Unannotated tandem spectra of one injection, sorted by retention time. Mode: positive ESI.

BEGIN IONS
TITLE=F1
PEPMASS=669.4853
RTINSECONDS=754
117.096 3
131.090 3
134.095 7
139.118 3
159.111 3
227.200 3
229.203 3
230.116 3
255.169 2
282.277 3
283.259 6
373.350 3
375.224 3
385.350 3
389.138 4
391.216 2
400.323 18
519.016 3
558.826 3
627.427 4
665.473 3
665.574 4
666.519 6
666.652 3
666.938 3
667.497 7
667.531 7
669.490 100
END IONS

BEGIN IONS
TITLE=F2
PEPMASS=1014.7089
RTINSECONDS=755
175.080 8
349.129 27
350.125 14
351.140 12
367.139 13
368.138 8
372.172 9
372.288 12
386.166 9
398.307 8
406.184 9
446.173 9
494.276 8
587.324 8
629.367 9
770.053 8
840.572 9
900.569 10
931.088 8
952.707 14
954.705 23
955.708 11
955.765 8
957.664 8
1010.580 18
1011.679 9
1012.706 100
1014.716 73
END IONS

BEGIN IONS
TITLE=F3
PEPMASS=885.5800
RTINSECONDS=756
55.082 6
126.064 6
146.115 10
244.166 5
277.167 6
279.192 6
311.296 6
372.221 6
449.378 6
479.265 6
533.255 34
534.255 17
537.275 6
547.277 5
571.377 6
577.194 6
606.279 33
607.288 54
608.289 24
609.288 12
881.672 7
882.438 6
882.566 6
882.759 10
883.523 9
883.631 15
883.794 6
885.582 100
END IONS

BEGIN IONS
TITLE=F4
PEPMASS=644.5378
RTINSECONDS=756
102.055 13
146.948 15
175.116 14
234.222 21
262.250 45
276.230 36
294.236 34
296.224 16
312.258 24
313.261 14
314.303 23
333.203 31
348.289 24
358.309 24
389.224 23
543.392 15
595.726 15
608.534 17
609.522 17
626.537 29
627.535 19
628.548 14
630.621 28
641.338 15
641.510 16
642.353 16
642.453 14
644.544 100
END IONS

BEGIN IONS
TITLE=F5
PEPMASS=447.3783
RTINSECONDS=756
150.023 48
222.142 45
252.772 65
380.373 51
431.422 43
444.416 87
445.319 100
445.365 82
447.377 95
END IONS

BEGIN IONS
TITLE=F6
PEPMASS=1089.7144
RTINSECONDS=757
184.063 8
204.068 10
227.200 6
255.229 5
256.234 5
283.254 10
402.285 10
435.215 10
499.225 6
1084.805 6
1086.712 7
1086.827 7
1087.592 7
1087.650 8
1089.724 100
END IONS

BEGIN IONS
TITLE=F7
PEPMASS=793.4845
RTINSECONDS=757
123.125 7
133.100 7
184.074 21
201.133 7
277.102 10
281.107 7
366.370 8
372.309 7
400.232 11
420.288 7
422.289 10
519.238 10
537.249 100
538.251 29
539.252 8
555.259 99
555.327 9
556.261 28
557.270 12
560.413 8
789.022 10
789.470 10
789.613 10
790.472 16
791.480 9
791.568 19
791.614 12
793.490 96
END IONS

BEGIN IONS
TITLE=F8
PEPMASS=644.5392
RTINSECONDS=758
102.053 14
105.069 9
114.058 10
209.151 8
262.253 15
268.229 10
276.234 11
280.265 13
294.242 25
295.225 9
301.176 11
312.257 10
313.263 14
320.092 8
333.200 16
348.254 8
348.288 15
389.225 16
608.532 9
609.522 8
626.536 33
627.536 10
630.615 38
640.558 9
641.341 9
642.420 8
642.491 15
644.545 100
END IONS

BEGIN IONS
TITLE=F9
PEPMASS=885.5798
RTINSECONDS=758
122.103 5
146.117 5
149.094 5
164.151 6
165.092 5
173.152 6
210.188 8
214.155 4
320.227 6
330.234 5
444.366 5
463.324 5
533.257 19
534.260 8
535.257 10
536.265 7
577.416 4
606.281 35
607.290 42
608.295 20
609.295 14
775.541 5
810.592 5
881.582 8
883.053 5
883.616 5
883.662 9
885.587 100
END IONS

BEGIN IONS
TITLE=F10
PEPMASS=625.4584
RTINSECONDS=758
236.242 5
278.245 8
288.166 4
288.271 5
289.105 4
293.208 7
294.243 7
296.261 11
297.249 3
309.266 3
311.301 4
313.214 5
313.269 6
324.322 6
340.355 4
372.172 4
425.286 5
537.199 11
538.212 6
539.202 5
583.240 4
585.227 8
610.535 4
611.537 3
622.464 5
622.625 4
623.456 4
625.464 100
END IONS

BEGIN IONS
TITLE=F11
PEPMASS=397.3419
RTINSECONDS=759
97.064 15
109.066 18
133.111 13
135.115 10
153.160 11
185.139 5
187.148 6
199.147 8
271.207 6
299.182 6
345.188 9
373.214 5
379.338 5
381.348 5
381.415 8
388.158 9
394.341 6
395.205 9
397.344 100
END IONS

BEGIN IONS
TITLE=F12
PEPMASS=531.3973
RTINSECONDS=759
105.005 20
123.009 5
151.073 4
169.196 4
191.105 32
192.105 5
209.114 5
252.267 6
253.104 32
262.248 4
273.185 7
291.197 5
292.198 4
345.209 18
346.205 5
347.202 5
504.891 7
510.477 10
513.403 6
516.475 6
517.476 4
528.390 4
528.448 4
528.505 7
529.368 12
529.420 5
531.403 100
END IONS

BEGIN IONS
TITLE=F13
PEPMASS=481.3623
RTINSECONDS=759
122.096 8
140.072 7
200.133 7
263.202 5
313.175 5
479.256 10
479.440 4
481.366 100
END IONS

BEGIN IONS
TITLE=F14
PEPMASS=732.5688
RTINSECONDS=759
162.078 18
169.136 17
207.099 24
219.068 26
236.148 25
237.078 17
237.154 24
263.198 22
279.086 32
323.158 17
353.156 25
419.291 17
419.743 17
448.362 17
449.289 21
459.342 16
474.377 41
475.382 18
494.347 22
617.412 25
621.359 18
673.477 18
699.194 21
712.570 21
729.379 25
729.546 29
730.510 27
732.576 100
END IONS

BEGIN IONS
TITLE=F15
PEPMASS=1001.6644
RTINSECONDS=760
147.119 4
214.148 4
227.197 3
228.200 4
283.259 3
355.139 3
371.183 3
373.327 4
377.119 5
392.171 3
399.200 2
405.194 3
445.199 3
451.188 5
477.354 2
518.269 3
535.268 4
579.384 4
733.445 3
885.654 3
940.600 3
996.724 3
997.720 7
998.662 3
998.714 3
999.636 3
999.706 4
1001.672 100
END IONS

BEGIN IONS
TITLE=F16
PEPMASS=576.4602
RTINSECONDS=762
105.000 21
106.995 8
123.010 4
159.012 9
167.183 3
169.192 5
273.189 7
291.199 10
345.205 16
346.214 5
531.407 100
532.071 4
532.412 46
533.405 7
534.412 6
573.389 5
574.403 8
END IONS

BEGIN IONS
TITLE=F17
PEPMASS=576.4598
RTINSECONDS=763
105.000 18
111.113 4
147.061 3
169.197 3
177.023 5
227.195 3
273.188 10
291.198 13
292.199 5
345.207 9
346.197 4
349.689 4
513.407 3
531.409 100
532.405 51
533.409 15
534.403 6
573.424 3
574.403 3
END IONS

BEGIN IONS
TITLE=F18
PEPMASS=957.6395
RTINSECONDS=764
95.996 3
105.055 3
227.200 2
228.202 4
255.237 3
256.236 4
425.330 2
431.267 3
471.234 2
560.314 2
591.259 3
606.391 3
668.539 2
695.432 2
953.700 6
954.705 3
955.518 2
955.652 3
957.649 100
END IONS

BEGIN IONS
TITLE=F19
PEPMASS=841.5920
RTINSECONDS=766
147.074 3
185.149 3
207.131 4
246.158 3
309.137 3
310.284 3
413.177 2
479.353 4
533.253 3
534.258 2
535.254 3
540.258 3
560.439 3
565.267 4
567.268 3
583.363 2
741.481 4
824.552 2
837.661 4
838.568 4
838.588 4
838.605 6
838.657 9
839.552 4
839.606 12
841.601 100
END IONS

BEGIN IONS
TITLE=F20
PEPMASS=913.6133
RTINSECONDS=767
222.161 3
287.092 3
293.173 3
305.101 7
323.115 3
332.187 3
333.095 6
351.109 10
434.229 3
503.248 4
504.262 4
565.242 3
579.254 14
580.270 3
606.246 4
607.254 7
639.279 6
855.592 4
857.605 10
858.611 3
869.564 4
885.544 3
886.526 3
909.698 5
910.601 3
911.606 5
911.661 10
913.622 100
END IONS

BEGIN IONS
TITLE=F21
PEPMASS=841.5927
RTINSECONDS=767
146.115 6
184.071 9
199.057 6
215.148 6
245.140 5
255.173 4
309.271 6
310.280 4
390.226 6
533.261 13
559.763 6
561.394 4
564.261 4
565.270 6
566.234 5
580.406 5
617.446 4
797.534 4
837.644 7
838.525 8
838.663 9
838.749 8
838.804 4
839.424 5
839.556 6
839.639 13
840.020 4
841.600 100
END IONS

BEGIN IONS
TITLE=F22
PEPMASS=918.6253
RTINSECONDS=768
275.087 12
293.173 19
305.100 15
309.098 12
311.113 18
333.093 17
351.109 47
352.108 15
361.215 13
378.189 12
503.238 11
521.246 11
552.265 21
553.269 13
565.250 12
579.256 24
607.249 20
639.284 22
746.515 11
801.531 14
857.615 17
858.603 17
860.643 11
885.545 12
914.622 51
915.627 37
916.619 50
918.638 100
END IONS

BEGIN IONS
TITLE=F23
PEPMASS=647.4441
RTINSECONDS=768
116.070 6
149.059 4
163.148 4
190.120 4
209.117 4
211.062 4
229.073 5
258.147 5
262.253 12
264.268 4
280.269 9
286.144 7
314.275 4
335.215 4
391.261 4
423.206 7
461.243 4
475.302 4
519.368 8
520.367 4
535.324 16
536.329 7
591.381 4
630.615 11
631.628 7
644.529 4
645.488 10
647.451 100
END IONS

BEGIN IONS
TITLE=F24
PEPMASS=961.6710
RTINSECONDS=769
137.098 4
146.115 4
227.201 5
228.202 4
255.229 3
256.238 6
533.241 3
535.276 5
591.262 6
643.218 3
847.539 5
900.611 5
957.646 15
957.720 8
958.645 9
958.851 3
959.596 4
959.686 19
960.146 3
961.681 100
END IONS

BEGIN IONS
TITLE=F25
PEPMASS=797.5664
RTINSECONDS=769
151.151 2
184.075 5
201.165 2
212.104 2
239.238 3
243.083 2
285.219 2
299.234 2
309.282 2
313.274 6
314.274 2
359.283 3
386.302 2
475.319 3
497.307 14
498.320 6
499.308 3
523.326 3
543.289 8
544.296 3
637.492 2
793.510 3
794.619 2
795.450 4
795.546 2
795.613 5
795.898 3
797.573 100
END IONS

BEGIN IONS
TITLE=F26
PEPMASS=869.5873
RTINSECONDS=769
146.117 2
255.221 2
519.368 2
523.361 3
533.255 4
535.278 2
586.844 3
592.262 6
593.273 10
594.275 6
643.467 2
799.542 4
800.544 3
824.687 3
855.535 4
865.524 2
865.630 6
866.584 4
866.655 4
867.574 5
869.596 100
END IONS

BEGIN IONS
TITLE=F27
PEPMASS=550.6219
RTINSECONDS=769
141.039 7
147.114 5
151.038 13
213.119 5
223.156 7
264.271 5
279.251 6
297.329 6
298.342 12
313.183 14
314.185 14
316.328 7
462.244 8
534.501 5
547.393 10
550.630 100
END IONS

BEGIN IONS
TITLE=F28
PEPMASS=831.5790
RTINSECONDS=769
184.075 26
198.087 17
213.089 14
237.072 24
249.115 15
261.103 31
265.068 15
270.153 20
295.118 22
306.177 15
334.167 20
352.171 29
375.186 23
440.314 17
467.406 15
514.352 19
535.276 22
598.412 15
656.416 26
710.508 20
719.465 44
770.546 46
798.568 20
828.491 27
828.556 92
828.718 21
829.566 100
829.675 15
END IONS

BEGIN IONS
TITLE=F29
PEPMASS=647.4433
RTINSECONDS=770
108.080 2
116.066 3
118.125 2
141.065 2
183.118 2
213.072 3
262.254 4
276.158 2
291.257 2
312.256 2
360.245 2
423.201 5
475.312 3
477.222 2
535.322 20
536.326 5
537.347 3
538.351 3
585.260 2
591.388 3
612.612 4
630.614 11
631.620 3
632.633 2
644.494 4
645.436 4
645.495 5
647.450 100
END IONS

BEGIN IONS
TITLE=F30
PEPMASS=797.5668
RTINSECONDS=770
97.027 6
123.039 3
173.154 3
184.073 12
216.147 3
220.100 3
237.112 3
287.239 4
309.272 3
313.274 4
314.276 3
325.155 4
457.331 3
474.450 4
497.308 13
498.307 4
543.289 9
544.297 3
615.509 3
793.543 3
794.528 3
794.573 3
794.635 3
795.500 4
795.548 4
795.662 4
795.703 3
797.575 100
END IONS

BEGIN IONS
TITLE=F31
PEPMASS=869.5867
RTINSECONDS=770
204.183 4
252.108 4
255.233 4
302.220 4
313.281 4
348.129 5
397.240 4
435.964 4
473.788 4
534.261 6
563.352 4
572.227 4
588.411 4
592.270 5
593.267 7
594.281 9
697.456 4
799.524 10
855.535 4
865.564 7
865.605 4
865.656 6
866.519 5
866.604 4
866.665 6
867.501 4
867.589 11
869.598 100
END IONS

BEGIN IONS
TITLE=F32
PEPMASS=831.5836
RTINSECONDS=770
129.076 5
184.077 5
249.114 11
277.102 7
295.118 13
309.282 6
315.158 5
334.168 9
337.131 7
352.174 6
375.248 11
464.303 6
467.265 5
489.273 5
589.349 7
592.514 6
658.415 10
659.425 6
719.468 15
720.472 9
768.555 5
769.539 7
770.555 10
771.577 5
828.555 22
829.038 6
829.566 12
831.590 100
END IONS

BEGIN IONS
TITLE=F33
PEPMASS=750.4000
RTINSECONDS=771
171.121 1
185.155 3
236.144 2
251.091 3
264.267 2
309.276 2
315.053 1
497.315 2
535.362 3
575.357 1
653.314 2
687.433 3
687.927 2
688.499 3
693.352 6
694.346 2
695.343 2
696.345 2
709.380 100
710.384 49
711.381 45
712.381 22
713.384 6
746.528 2
747.499 6
748.504 5
748.598 2
750.407 2
END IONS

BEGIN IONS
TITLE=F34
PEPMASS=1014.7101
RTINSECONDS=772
296.165 9
303.120 6
314.179 10
321.133 10
322.138 10
331.109 15
338.305 11
345.192 9
349.128 43
367.136 25
372.187 11
398.267 8
406.187 6
416.211 10
446.190 11
843.574 6
905.571 8
952.674 10
954.695 13
955.674 6
955.720 6
957.644 15
958.680 6
1011.514 8
1011.671 15
1011.794 9
1012.702 32
1014.721 100
END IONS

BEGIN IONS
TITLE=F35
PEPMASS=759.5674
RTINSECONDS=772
109.102 9
184.174 7
272.169 7
290.141 9
306.135 9
349.187 7
362.197 17
405.187 7
456.370 8
460.398 8
482.362 10
496.362 8
497.375 7
520.332 7
536.317 7
538.333 21
539.355 12
606.466 9
647.451 15
648.454 15
650.461 15
755.554 13
756.556 10
756.665 8
757.379 7
757.532 11
757.598 13
759.574 100
END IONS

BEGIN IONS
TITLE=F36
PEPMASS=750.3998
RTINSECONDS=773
185.153 1
205.085 2
224.100 1
233.084 2
251.090 6
252.096 1
269.102 3
309.278 2
365.267 1
497.307 1
563.396 2
575.357 3
576.360 1
655.308 1
687.481 2
693.348 4
694.357 1
695.345 3
696.359 1
709.380 100
710.383 48
711.379 62
712.382 22
713.385 4
747.502 19
748.505 8
748.599 2
750.401 2
END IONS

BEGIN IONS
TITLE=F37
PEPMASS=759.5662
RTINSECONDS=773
139.114 13
199.119 12
288.125 15
305.221 13
362.197 17
408.196 18
418.253 19
419.267 14
426.210 14
484.299 21
492.333 15
494.350 25
495.347 12
535.323 31
538.334 18
539.345 13
548.080 12
604.447 12
615.046 12
647.454 18
648.451 14
650.463 35
651.465 12
755.553 16
756.624 20
757.528 24
757.627 17
759.575 100
END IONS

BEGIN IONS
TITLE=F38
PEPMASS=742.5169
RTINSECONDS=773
151.085 11
168.080 10
189.089 13
205.087 46
223.097 19
233.082 20
251.090 100
269.101 34
288.120 11
290.146 13
308.142 17
317.167 14
441.249 18
483.389 11
554.368 14
564.314 11
574.329 10
575.367 35
630.400 31
633.415 11
635.388 17
665.481 10
687.483 22
739.537 16
739.641 12
739.690 11
740.537 13
742.518 74
END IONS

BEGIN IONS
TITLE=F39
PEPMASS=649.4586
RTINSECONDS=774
108.079 8
147.116 10
161.128 8
195.064 11
213.075 28
231.085 8
262.253 39
280.263 12
291.116 8
305.175 15
347.176 12
365.190 12
423.196 13
425.219 8
441.287 14
477.316 9
478.326 14
535.317 11
536.341 10
537.346 15
589.444 15
590.445 11
630.618 20
632.634 8
645.466 8
647.451 100
647.652 8
649.464 99
END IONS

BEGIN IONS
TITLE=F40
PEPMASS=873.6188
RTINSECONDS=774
100.110 2
146.117 8
219.089 3
222.162 3
227.199 3
228.205 3
256.246 4
355.281 2
445.284 2
481.239 2
533.256 9
535.269 4
549.239 4
592.270 7
593.277 8
594.281 8
595.287 3
596.255 2
701.369 2
822.676 4
869.591 3
869.675 5
870.540 3
870.605 4
870.665 3
871.582 10
871.686 3
873.627 100
END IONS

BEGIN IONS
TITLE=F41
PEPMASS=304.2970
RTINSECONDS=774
212.234 20
304.300 100
END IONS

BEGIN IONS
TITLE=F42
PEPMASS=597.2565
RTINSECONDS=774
119.089 4
283.265 4
296.253 5
369.246 5
444.291 5
473.294 4
481.178 14
482.205 6
483.168 6
488.071 4
495.199 4
497.206 4
533.251 6
533.286 4
541.229 5
543.233 5
547.277 4
561.283 17
562.292 17
563.298 5
569.259 16
570.235 6
570.276 5
594.594 4
595.284 5
595.434 21
595.544 5
597.264 100
END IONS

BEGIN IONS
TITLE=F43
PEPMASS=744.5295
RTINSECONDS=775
133.096 7
185.153 7
187.069 10
205.086 21
206.092 8
223.097 12
233.085 11
251.092 83
252.093 15
269.103 37
270.106 7
308.147 7
403.206 8
460.264 9
463.230 13
554.381 6
575.356 9
577.360 7
630.397 12
632.408 9
636.379 8
684.514 10
687.475 16
688.496 9
709.380 100
741.547 7
742.520 35
744.536 51
END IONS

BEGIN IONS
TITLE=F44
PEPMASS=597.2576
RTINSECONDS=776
109.107 2
110.064 2
445.246 2
460.230 4
461.237 3
462.236 4
469.214 8
471.211 2
473.236 4
474.243 3
481.179 10
483.178 4
495.201 4
533.262 6
533.292 3
534.266 3
541.239 4
547.274 2
551.222 2
561.287 25
562.291 12
563.293 2
568.231 3
569.263 11
570.242 4
571.266 5
595.429 4
597.264 100
END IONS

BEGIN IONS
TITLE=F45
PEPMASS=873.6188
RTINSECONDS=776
122.094 2
146.115 15
155.108 3
163.113 3
227.199 5
453.380 3
463.305 4
517.285 3
525.253 3
528.293 3
533.255 10
534.250 2
535.263 6
550.253 4
551.274 2
592.268 8
593.273 14
594.255 3
595.289 4
596.281 2
791.515 2
869.581 4
869.670 6
870.595 7
871.489 2
871.584 9
871.738 3
873.628 100
END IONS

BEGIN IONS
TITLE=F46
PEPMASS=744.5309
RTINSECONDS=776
177.090 11
189.093 13
205.087 24
206.094 9
207.102 7
223.095 12
233.083 12
251.092 79
252.093 14
269.102 65
280.154 7
308.151 13
381.227 12
515.337 12
572.391 20
575.362 25
576.348 11
627.462 11
632.415 11
635.373 14
684.512 16
685.519 10
687.477 24
688.487 18
709.380 100
741.635 7
742.528 18
744.536 87
END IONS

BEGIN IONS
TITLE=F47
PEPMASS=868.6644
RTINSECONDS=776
118.121 11
130.161 9
146.116 100
147.121 11
188.109 8
227.199 23
228.200 17
249.030 12
255.231 14
281.207 13
300.104 11
331.138 11
351.112 18
432.329 12
490.272 9
517.245 14
533.260 29
535.258 13
551.263 9
592.268 20
593.278 45
594.279 31
709.429 8
864.640 16
865.453 10
865.574 48
866.502 8
866.586 29
END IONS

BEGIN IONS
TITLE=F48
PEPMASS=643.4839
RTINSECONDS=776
136.134 46
146.117 35
147.117 27
155.032 39
167.069 36
211.065 43
262.256 46
287.176 35
306.201 29
347.177 96
348.180 26
366.253 64
384.290 34
385.228 57
386.234 47
389.259 51
392.284 36
403.243 30
441.288 52
442.302 52
535.325 40
575.490 31
625.511 31
626.567 26
640.468 49
641.321 49
641.480 100
641.578 41
END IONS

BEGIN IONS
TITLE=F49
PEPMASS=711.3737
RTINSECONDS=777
108.089 4
156.046 4
162.111 4
189.166 3
192.104 4
198.138 4
273.192 3
274.270 4
301.208 4
414.297 4
453.399 4
455.301 4
455.363 4
456.341 4
473.372 5
474.362 4
601.426 4
666.313 4
693.345 3
707.507 6
708.483 5
708.582 14
708.670 3
708.979 6
709.070 4
709.382 8
709.521 100
711.376 8
END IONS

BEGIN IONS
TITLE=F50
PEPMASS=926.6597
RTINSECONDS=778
122.099 15
146.121 17
269.185 14
280.174 13
310.277 18
323.114 22
326.176 14
327.184 13
344.187 16
354.170 15
390.191 20
408.200 14
408.239 13
565.241 15
566.234 13
593.278 25
607.252 18
645.237 17
653.288 18
814.558 14
866.674 15
869.594 14
922.011 20
922.569 17
923.601 28
923.681 33
924.696 20
926.666 100
END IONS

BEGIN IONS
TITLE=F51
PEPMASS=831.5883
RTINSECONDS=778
108.085 2
259.093 2
266.165 2
268.089 2
295.117 3
325.080 2
332.144 2
334.159 2
337.130 2
355.133 2
399.118 2
495.216 2
535.271 4
536.428 2
589.338 2
607.347 6
608.353 2
719.468 16
720.480 5
721.491 1
722.457 2
770.552 2
770.661 2
828.422 2
828.547 4
829.077 2
829.599 76
831.595 100
END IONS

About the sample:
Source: Cyanobacteria
Acquired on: maXis
Preparation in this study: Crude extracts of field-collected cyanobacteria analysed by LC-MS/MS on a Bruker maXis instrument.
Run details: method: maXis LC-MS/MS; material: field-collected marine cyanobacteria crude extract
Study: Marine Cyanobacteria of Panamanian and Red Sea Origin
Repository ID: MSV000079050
